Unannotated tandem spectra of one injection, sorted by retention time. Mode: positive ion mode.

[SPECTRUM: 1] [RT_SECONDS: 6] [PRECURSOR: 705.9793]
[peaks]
84.958 / 6.4;
248.982 / 6.1;
294.996 / 6.6;
334.960 / 7.4;
350.115 / 6.7;
392.972 / 6.4;
436.984 / 6.1;
459.438 / 9.5;
478.802 / 6.7;
500.903 / 6.1;
509.828 / 7.3;
511.405 / 7.2;
517.375 / 6.7;
526.792 / 9.8;
539.996 / 6.3;
560.241 / 7.3;
562.009 / 6.6;
562.062 / 8.5;
583.012 / 10.1;
602.016 / 41.3;
615.954 / 9.5;
644.005 / 19.6;
665.951 / 8.5;
685.981 / 8.5;
687.981 / 9.6;
693.960 / 7.9;
699.959 / 6.3;
705.977 / 100.0
$$$$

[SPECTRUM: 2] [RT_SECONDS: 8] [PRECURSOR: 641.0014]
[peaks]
225.000 / 22.2;
310.993 / 18.7;
318.005 / 22.6;
323.224 / 17.5;
324.233 / 25.3;
325.021 / 17.5;
330.944 / 21.4;
332.940 / 16.7;
333.789 / 18.3;
336.818 / 16.7;
382.885 / 17.1;
382.928 / 17.1;
393.974 / 18.3;
402.895 / 19.1;
450.955 / 21.8;
458.008 / 16.7;
505.331 / 26.1;
522.002 / 24.1;
535.728 / 26.1;
540.010 / 26.1;
540.090 / 17.5;
554.916 / 18.3;
579.173 / 21.0;
582.018 / 21.4;
599.944 / 21.4;
602.025 / 100.0;
603.022 / 36.6;
622.026 / 20.6
$$$$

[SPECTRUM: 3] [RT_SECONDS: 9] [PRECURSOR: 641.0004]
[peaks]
211.142 / 18.1;
214.905 / 16.7;
268.931 / 19.9;
288.996 / 20.2;
297.987 / 21.6;
304.773 / 26.6;
307.992 / 24.5;
317.998 / 21.3;
341.226 / 25.9;
347.950 / 21.6;
385.844 / 18.8;
455.985 / 19.5;
457.991 / 16.7;
472.921 / 16.0;
475.983 / 18.1;
479.990 / 30.5;
499.987 / 17.7;
517.998 / 30.9;
520.006 / 21.6;
535.544 / 19.5;
540.021 / 17.7;
573.260 / 22.7;
582.014 / 30.5;
602.025 / 100.0;
602.103 / 21.3;
603.021 / 31.2;
622.024 / 28.0;
637.974 / 18.8
$$$$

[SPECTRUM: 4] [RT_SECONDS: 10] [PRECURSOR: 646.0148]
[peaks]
108.921 / 9.2;
230.023 / 8.2;
266.967 / 5.8;
294.995 / 7.8;
361.021 / 5.1;
405.245 / 7.1;
409.856 / 7.8;
424.884 / 4.9;
426.948 / 5.0;
441.059 / 6.9;
442.839 / 5.6;
451.369 / 8.2;
469.296 / 6.7;
501.762 / 8.0;
508.325 / 7.1;
513.791 / 6.7;
522.843 / 6.4;
537.999 / 5.5;
551.418 / 5.8;
575.981 / 5.3;
582.004 / 6.4;
582.508 / 7.7;
584.803 / 6.8;
603.030 / 7.3;
618.389 / 7.7;
634.847 / 5.6;
639.046 / 6.5;
644.009 / 100.0
$$$$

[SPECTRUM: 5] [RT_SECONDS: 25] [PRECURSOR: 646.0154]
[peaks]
201.010 / 9.5;
331.943 / 8.4;
336.019 / 11.8;
349.806 / 9.5;
350.193 / 7.7;
362.200 / 9.6;
374.028 / 9.5;
381.816 / 8.2;
389.778 / 7.5;
408.465 / 7.9;
414.988 / 11.4;
421.232 / 10.0;
429.985 / 11.4;
439.782 / 7.5;
481.843 / 8.2;
493.036 / 9.5;
500.000 / 7.9;
507.134 / 8.1;
522.230 / 7.0;
530.820 / 7.5;
538.972 / 9.8;
541.190 / 10.4;
553.446 / 8.1;
557.199 / 9.5;
574.765 / 8.8;
622.019 / 13.5;
628.785 / 7.2;
644.008 / 100.0
$$$$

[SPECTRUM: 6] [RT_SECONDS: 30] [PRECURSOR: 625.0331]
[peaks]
393.969 / 5.5;
455.986 / 3.4;
475.993 / 3.3;
477.988 / 6.4;
540.005 / 15.5;
541.008 / 4.0;
558.015 / 5.7;
622.029 / 100.0;
623.031 / 32.4
$$$$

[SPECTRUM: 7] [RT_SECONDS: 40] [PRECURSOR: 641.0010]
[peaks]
125.988 / 15.4;
205.039 / 16.1;
289.998 / 16.7;
291.227 / 16.4;
294.937 / 15.1;
297.984 / 17.0;
298.994 / 20.3;
311.945 / 16.1;
326.930 / 20.3;
393.978 / 18.0;
396.337 / 18.7;
418.800 / 19.3;
419.834 / 17.4;
426.866 / 19.6;
433.430 / 17.0;
450.140 / 17.0;
451.255 / 16.4;
457.995 / 16.7;
480.091 / 23.8;
522.006 / 18.7;
542.018 / 19.6;
562.013 / 21.5;
582.023 / 20.6;
597.960 / 26.4;
602.013 / 100.0;
602.786 / 23.2;
617.959 / 15.8;
622.030 / 22.8
$$$$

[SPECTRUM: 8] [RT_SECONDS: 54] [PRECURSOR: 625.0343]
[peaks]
393.969 / 4.9;
455.986 / 4.3;
475.993 / 3.8;
477.989 / 6.6;
540.005 / 13.3;
541.007 / 3.5;
558.014 / 4.8;
622.029 / 100.0;
623.031 / 34.0
$$$$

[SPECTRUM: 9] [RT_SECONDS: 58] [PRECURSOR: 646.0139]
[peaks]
178.065 / 6.5;
188.090 / 8.1;
217.038 / 6.8;
260.937 / 7.9;
280.082 / 6.6;
292.916 / 8.8;
341.234 / 7.6;
347.174 / 7.1;
348.948 / 8.1;
371.173 / 6.3;
398.815 / 10.3;
406.394 / 9.8;
422.895 / 10.3;
446.339 / 8.4;
452.848 / 6.6;
470.805 / 7.3;
479.516 / 8.8;
482.153 / 7.1;
512.831 / 7.1;
528.761 / 7.1;
538.880 / 7.3;
552.922 / 7.0;
570.212 / 6.8;
617.124 / 6.5;
642.000 / 6.5;
644.011 / 100.0;
644.255 / 10.4;
646.010 / 7.5
$$$$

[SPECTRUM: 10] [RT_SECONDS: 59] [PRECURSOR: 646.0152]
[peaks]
204.976 / 6.7;
239.023 / 6.0;
384.880 / 5.4;
405.269 / 5.6;
406.939 / 8.0;
416.914 / 9.4;
432.201 / 5.8;
439.836 / 7.5;
444.875 / 5.5;
448.808 / 5.2;
455.776 / 5.5;
458.326 / 5.9;
474.258 / 6.7;
480.683 / 7.9;
483.359 / 7.1;
499.782 / 6.7;
515.315 / 5.6;
517.895 / 6.6;
530.646 / 7.8;
574.879 / 7.8;
600.119 / 5.9;
601.376 / 6.6;
602.034 / 7.6;
603.025 / 5.9;
622.021 / 5.2;
643.860 / 10.7;
644.006 / 100.0;
646.012 / 10.7
$$$$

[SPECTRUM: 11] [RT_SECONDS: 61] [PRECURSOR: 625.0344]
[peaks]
393.969 / 3.3;
455.986 / 4.0;
475.992 / 3.9;
477.987 / 6.8;
540.005 / 15.5;
541.006 / 4.3;
558.015 / 6.7;
622.028 / 100.0;
623.030 / 34.9
$$$$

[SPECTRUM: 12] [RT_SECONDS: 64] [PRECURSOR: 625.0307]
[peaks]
331.953 / 3.1;
393.969 / 4.1;
455.987 / 3.2;
475.993 / 3.4;
477.989 / 5.6;
540.004 / 16.1;
541.006 / 3.6;
558.016 / 4.6;
622.028 / 100.0;
623.031 / 33.5
$$$$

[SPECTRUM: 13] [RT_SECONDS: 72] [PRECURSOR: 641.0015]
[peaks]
125.995 / 18.2;
192.939 / 18.6;
204.976 / 17.5;
269.997 / 18.6;
285.915 / 18.2;
290.943 / 16.8;
312.011 / 16.1;
314.668 / 16.8;
317.992 / 19.3;
329.958 / 17.2;
331.951 / 15.4;
346.838 / 15.8;
455.992 / 17.2;
480.021 / 16.5;
483.792 / 23.5;
494.317 / 15.4;
521.803 / 17.5;
524.714 / 15.4;
536.764 / 23.9;
540.006 / 23.5;
541.999 / 25.6;
563.015 / 23.2;
565.406 / 16.5;
582.009 / 28.4;
594.677 / 18.9;
602.021 / 100.0;
603.013 / 18.9;
621.062 / 21.8
$$$$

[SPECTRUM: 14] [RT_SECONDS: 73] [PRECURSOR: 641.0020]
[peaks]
157.017 / 25.7;
157.095 / 18.8;
183.949 / 26.5;
215.025 / 18.0;
240.236 / 18.8;
313.002 / 24.9;
332.944 / 23.7;
333.946 / 20.8;
352.023 / 18.4;
359.255 / 18.4;
383.208 / 23.7;
432.719 / 20.8;
480.792 / 17.6;
488.456 / 21.2;
489.001 / 26.1;
490.013 / 20.8;
501.006 / 22.4;
521.022 / 17.1;
530.129 / 17.6;
538.031 / 23.3;
543.005 / 18.8;
558.049 / 19.2;
562.012 / 27.3;
569.458 / 18.4;
582.024 / 49.8;
602.022 / 100.0;
603.020 / 17.6;
604.027 / 17.1
$$$$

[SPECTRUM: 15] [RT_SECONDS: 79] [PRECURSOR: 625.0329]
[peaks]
331.954 / 3.1;
393.970 / 3.8;
455.989 / 3.8;
475.993 / 4.1;
477.989 / 7.4;
540.004 / 14.8;
541.007 / 3.3;
558.016 / 5.3;
622.028 / 100.0;
623.031 / 38.1
$$$$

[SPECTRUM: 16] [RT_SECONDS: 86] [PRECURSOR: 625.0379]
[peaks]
331.953 / 3.2;
393.971 / 4.9;
415.971 / 3.0;
475.992 / 4.2;
477.988 / 8.4;
540.004 / 17.0;
541.008 / 4.0;
558.015 / 6.4;
622.028 / 100.0;
623.030 / 34.4
$$$$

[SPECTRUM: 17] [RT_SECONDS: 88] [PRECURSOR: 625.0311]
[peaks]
393.971 / 3.5;
455.987 / 3.2;
475.990 / 3.5;
477.989 / 5.4;
540.004 / 15.6;
541.008 / 3.2;
558.015 / 5.0;
622.028 / 100.0;
623.031 / 29.1
$$$$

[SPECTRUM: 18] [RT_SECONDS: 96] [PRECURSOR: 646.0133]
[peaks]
147.971 / 6.7;
247.935 / 7.1;
268.920 / 5.0;
311.996 / 9.3;
361.149 / 5.9;
371.970 / 5.2;
384.833 / 5.4;
411.803 / 8.4;
413.969 / 6.1;
416.455 / 5.4;
416.898 / 6.0;
420.873 / 5.6;
426.853 / 6.0;
436.901 / 5.7;
448.000 / 5.4;
455.997 / 8.2;
473.557 / 5.0;
475.883 / 8.0;
477.858 / 5.4;
478.497 / 8.4;
484.050 / 6.1;
542.819 / 7.1;
545.802 / 5.9;
549.184 / 5.2;
566.146 / 5.2;
602.034 / 10.1;
623.036 / 5.6;
644.010 / 100.0
$$$$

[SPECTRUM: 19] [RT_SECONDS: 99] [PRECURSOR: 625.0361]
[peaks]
393.970 / 4.1;
475.992 / 3.4;
477.987 / 5.7;
540.005 / 16.5;
541.007 / 3.1;
558.016 / 5.0;
622.028 / 100.0;
623.032 / 35.4
$$$$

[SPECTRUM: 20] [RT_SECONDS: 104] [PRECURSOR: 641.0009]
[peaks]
123.996 / 15.2;
210.051 / 15.9;
269.993 / 12.2;
284.938 / 12.9;
292.246 / 16.2;
295.194 / 12.2;
341.241 / 12.2;
368.928 / 12.6;
371.917 / 12.2;
414.847 / 16.6;
455.983 / 19.0;
459.984 / 16.2;
463.787 / 13.1;
477.993 / 17.3;
481.342 / 15.5;
488.487 / 14.8;
498.006 / 11.9;
508.102 / 17.3;
518.019 / 12.4;
546.458 / 14.3;
563.893 / 15.7;
582.021 / 25.3;
597.638 / 12.9;
597.969 / 12.9;
602.026 / 100.0;
603.022 / 20.6;
622.014 / 17.8;
641.000 / 31.2
$$$$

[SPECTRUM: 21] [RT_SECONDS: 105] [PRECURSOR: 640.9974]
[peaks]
172.101 / 26.8;
183.949 / 25.0;
232.927 / 17.6;
267.282 / 18.3;
285.986 / 20.1;
286.729 / 16.6;
331.215 / 16.2;
360.175 / 18.0;
371.965 / 19.0;
393.964 / 16.2;
456.055 / 19.7;
472.005 / 18.0;
476.517 / 16.6;
517.998 / 23.2;
538.004 / 17.6;
538.041 / 25.7;
538.085 / 18.7;
541.997 / 28.2;
569.045 / 23.9;
580.667 / 16.9;
580.925 / 28.9;
582.013 / 22.2;
585.035 / 20.1;
588.936 / 16.6;
600.120 / 17.6;
602.023 / 100.0;
603.026 / 31.7;
619.944 / 24.3
$$$$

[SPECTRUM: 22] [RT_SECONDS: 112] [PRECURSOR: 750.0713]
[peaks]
129.051 / 100.0;
130.055 / 11.8;
188.005 / 12.0;
413.981 / 16.2;
433.029 / 12.9;
435.814 / 11.3;
476.018 / 10.4;
485.911 / 12.7;
522.253 / 12.9;
523.685 / 13.3;
540.008 / 14.0;
562.024 / 11.3;
582.038 / 15.6;
587.943 / 11.8;
602.020 / 45.1;
622.031 / 19.3;
634.957 / 11.1;
644.009 / 12.7;
646.016 / 11.3;
658.002 / 12.7;
686.715 / 18.2;
705.983 / 42.5;
706.969 / 18.7;
709.922 / 13.8;
711.917 / 20.7;
724.011 / 14.0;
727.911 / 14.9;
729.940 / 19.8
$$$$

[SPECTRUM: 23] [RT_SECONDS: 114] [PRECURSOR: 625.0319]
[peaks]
393.969 / 4.2;
455.986 / 3.3;
475.992 / 4.0;
477.988 / 6.4;
540.006 / 15.0;
541.008 / 3.5;
558.015 / 6.6;
622.029 / 100.0;
623.031 / 29.3
$$$$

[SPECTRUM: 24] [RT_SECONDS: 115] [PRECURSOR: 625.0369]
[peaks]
393.971 / 4.6;
455.988 / 3.4;
475.991 / 4.7;
477.988 / 6.2;
540.004 / 13.8;
541.005 / 4.1;
558.015 / 5.3;
622.029 / 100.0;
623.030 / 29.7
$$$$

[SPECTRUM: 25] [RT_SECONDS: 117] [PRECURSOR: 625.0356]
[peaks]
393.970 / 5.2;
455.986 / 3.3;
475.993 / 3.5;
477.987 / 6.8;
540.005 / 14.4;
541.008 / 4.3;
558.013 / 4.5;
622.029 / 100.0;
623.031 / 35.9
$$$$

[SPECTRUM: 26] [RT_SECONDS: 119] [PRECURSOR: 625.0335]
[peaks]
393.971 / 3.8;
455.986 / 3.4;
477.988 / 5.5;
540.004 / 14.6;
541.008 / 3.2;
558.014 / 4.9;
622.028 / 100.0;
623.031 / 31.4
$$$$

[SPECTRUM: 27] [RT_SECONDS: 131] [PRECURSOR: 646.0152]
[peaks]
147.012 / 7.5;
161.013 / 13.5;
257.059 / 7.7;
268.095 / 7.2;
316.932 / 7.3;
338.821 / 8.6;
348.926 / 6.7;
376.463 / 10.9;
381.945 / 7.3;
396.785 / 6.2;
410.859 / 8.0;
440.491 / 8.1;
446.012 / 6.8;
464.301 / 9.8;
470.124 / 6.5;
482.808 / 6.5;
499.356 / 7.3;
504.911 / 9.9;
505.180 / 8.5;
515.604 / 14.8;
516.946 / 7.2;
538.747 / 9.0;
539.808 / 6.7;
542.097 / 6.8;
603.040 / 6.8;
629.797 / 8.0;
642.953 / 8.6;
644.009 / 100.0
$$$$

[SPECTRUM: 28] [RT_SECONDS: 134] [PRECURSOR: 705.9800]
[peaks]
84.966 / 15.3;
86.912 / 9.6;
172.094 / 8.8;
205.087 / 10.5;
265.002 / 9.6;
299.916 / 11.8;
318.832 / 8.8;
425.782 / 9.0;
432.951 / 8.5;
455.993 / 12.1;
497.665 / 9.4;
515.839 / 8.8;
517.995 / 15.4;
540.006 / 14.9;
555.848 / 9.2;
579.331 / 10.3;
582.006 / 16.4;
583.013 / 8.8;
602.021 / 51.5;
606.399 / 9.6;
623.030 / 10.5;
627.196 / 9.2;
644.008 / 43.4;
678.001 / 10.3;
685.978 / 13.6;
688.037 / 10.1;
688.994 / 8.8;
705.978 / 100.0
$$$$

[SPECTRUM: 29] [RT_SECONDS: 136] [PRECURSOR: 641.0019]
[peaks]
105.002 / 17.6;
155.080 / 13.8;
203.031 / 17.1;
291.927 / 11.4;
307.980 / 12.9;
349.186 / 11.4;
352.941 / 13.3;
383.863 / 11.9;
385.095 / 13.6;
413.982 / 12.9;
415.888 / 15.2;
419.040 / 14.3;
455.985 / 17.4;
462.478 / 16.9;
471.919 / 15.0;
480.374 / 12.9;
487.152 / 11.9;
487.183 / 13.1;
538.004 / 12.1;
540.012 / 12.9;
540.400 / 13.1;
562.006 / 13.1;
582.025 / 27.6;
595.958 / 12.1;
602.031 / 100.0;
603.023 / 37.9;
622.022 / 12.6;
637.978 / 13.3
$$$$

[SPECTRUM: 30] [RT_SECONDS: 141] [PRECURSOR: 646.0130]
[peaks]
188.961 / 6.9;
222.954 / 10.9;
280.925 / 7.4;
301.005 / 7.2;
394.286 / 7.6;
402.740 / 6.7;
404.257 / 6.1;
416.915 / 7.1;
446.428 / 9.2;
457.778 / 9.2;
458.932 / 10.8;
462.850 / 6.7;
489.041 / 6.6;
510.866 / 8.7;
515.081 / 8.1;
518.462 / 8.2;
523.131 / 6.7;
527.893 / 6.7;
532.746 / 6.1;
571.591 / 8.1;
574.956 / 7.1;
587.398 / 6.6;
601.450 / 7.6;
614.081 / 6.2;
617.460 / 7.7;
643.372 / 6.4;
644.011 / 100.0;
644.189 / 7.7
$$$$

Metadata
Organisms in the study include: Homo sapiens, Rattus norvegicus
MS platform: maXis
Preparation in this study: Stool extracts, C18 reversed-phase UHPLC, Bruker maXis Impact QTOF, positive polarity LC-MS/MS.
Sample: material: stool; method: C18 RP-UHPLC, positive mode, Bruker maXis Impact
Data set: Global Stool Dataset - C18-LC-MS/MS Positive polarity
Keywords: Stool
